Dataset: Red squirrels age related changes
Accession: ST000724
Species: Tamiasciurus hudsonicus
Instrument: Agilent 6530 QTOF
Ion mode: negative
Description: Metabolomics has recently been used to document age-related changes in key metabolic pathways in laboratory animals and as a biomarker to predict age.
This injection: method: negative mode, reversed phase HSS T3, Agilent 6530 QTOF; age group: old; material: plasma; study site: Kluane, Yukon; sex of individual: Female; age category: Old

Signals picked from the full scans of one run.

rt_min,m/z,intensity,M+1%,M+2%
23.23,727.480,3.0e3,46,-
23.23,957.736,2.7e3,65,32
23.23,647.477,2.7e3,-,-
23.23,477.198,1.9e3,-,-
23.23,889.752,1.9e3,62,-
23.23,400.180,1.9e3,-,-
23.23,437.199,1.8e3,-,-
23.23,949.723,1.7e3,48,43
23.23,649.474,1.6e3,-,-
23.23,399.199,1.6e3,-,-
23.23,688.450,1.4e3,-,-
23.23,698.464,1.4e3,-,-
23.23,780.526,1.4e3,59,-
23.23,485.281,1.3e3,-,-
23.23,975.714,1.3e3,-,-
23.24,725.492,4.2e3,-,-
23.24,666.454,4.0e3,68,-
23.24,428.189,3.6e3,41,-
23.24,963.753,3.4e3,63,-
23.24,597.360,3.2e3,41,54
23.24,719.477,2.8e3,44,-
23.24,715.465,2.2e3,48,-
23.24,381.195,2.1e3,-,-
23.24,418.161,1.6e3,-,-
23.25,411.199,2.0e3,-,-
23.26,499.182,1.5e3,-,-
23.27,433.213,3.4e3,-,-
23.27,549.194,1.4e3,-,-
23.27,555.211,1.3e3,-,-
23.28,431.195,7.3e3,30,-
23.28,818.552,3.0e3,54,-
23.28,593.361,2.7e3,35,-
23.28,603.390,2.4e3,-,-
23.28,325.308,1.6e3,-,-
23.29,635.410,1.6e3,-,-
23.30,536.372,2.1e3,34,-
23.30,720.498,1.8e3,-,-
23.31,377.267,7.1e3,30,-
23.31,409.205,6.4e3,36,-
23.31,428.180,5.1e3,39,37
23.31,359.294,3.8e3,22,-
23.31,449.179,2.7e3,-,-
23.31,721.497,2.0e3,37,34
23.31,627.221,1.7e3,60,-
23.31,513.242,1.7e3,-,-
23.31,613.213,1.6e3,-,-
23.32,438.208,5.7e3,-,-
23.32,624.425,4.9e3,32,-
23.32,447.183,4.2e3,-,-
23.32,345.256,4.0e3,20,40
23.32,355.284,4.0e3,26,-
23.32,746.514,3.7e3,64,26
23.32,445.254,2.9e3,30,-
23.32,472.204,2.7e3,-,-
23.32,496.213,2.3e3,-,-
23.32,367.238,2.1e3,27,41
23.32,497.212,1.5e3,-,-
23.32,642.346,1.5e3,34,-
23.32,692.422,1.4e3,-,-
23.32,460.211,1.3e3,-,-
23.32,486.189,1.3e3,-,-
23.33,459.213,2.4e3,-,-
23.33,409.308,1.3e3,-,-
23.34,164.926,1.5e3,-,-
23.35,487.302,1.3e3,-,-
23.36,650.440,2.1e3,-,-
23.36,816.542,1.9e3,65,-
23.36,477.306,1.6e3,-,-
23.37,956.975,1.4e3,-,-
23.38,860.566,3.6e3,-,-
23.38,929.540,1.6e3,-,-
23.38,207.836,1.5e3,-,-
23.38,928.556,1.3e3,-,-
23.38,589.448,3.1e3,-,-
23.38,470.229,2.1e3,45,-
23.38,197.022,1.4e3,-,-
23.38,201.887,1.4e3,-,-
23.39,255.233,7.9e3,15,-
23.39,491.360,7.5e3,44,19
23.39,281.249,5.7e3,25,-
23.39,391.288,4.7e3,-,-
23.39,279.233,3.8e3,20,-
23.39,145.926,2.7e3,-,-
23.39,393.277,2.2e3,-,-
23.39,449.314,2.1e3,-,-
23.39,381.263,1.9e3,-,-
23.39,165.896,1.9e3,-,-
23.39,161.046,1.5e3,-,-
23.39,483.324,1.5e3,38,-
23.39,227.201,1.4e3,-,-
23.39,482.333,1.3e3,-,-
23.40,529.424,2.5e3,-,-
23.40,983.765,2.2e3,63,40
23.40,428.189,1.9e3,-,-
23.40,168.030,1.7e3,-,-
23.42,816.539,2.1e3,-,-
23.43,335.294,1.9e3,-,-
23.44,423.345,1.9e3,-,-
23.44,954.544,1.4e3,49,-
23.46,842.554,1.5e3,57,-
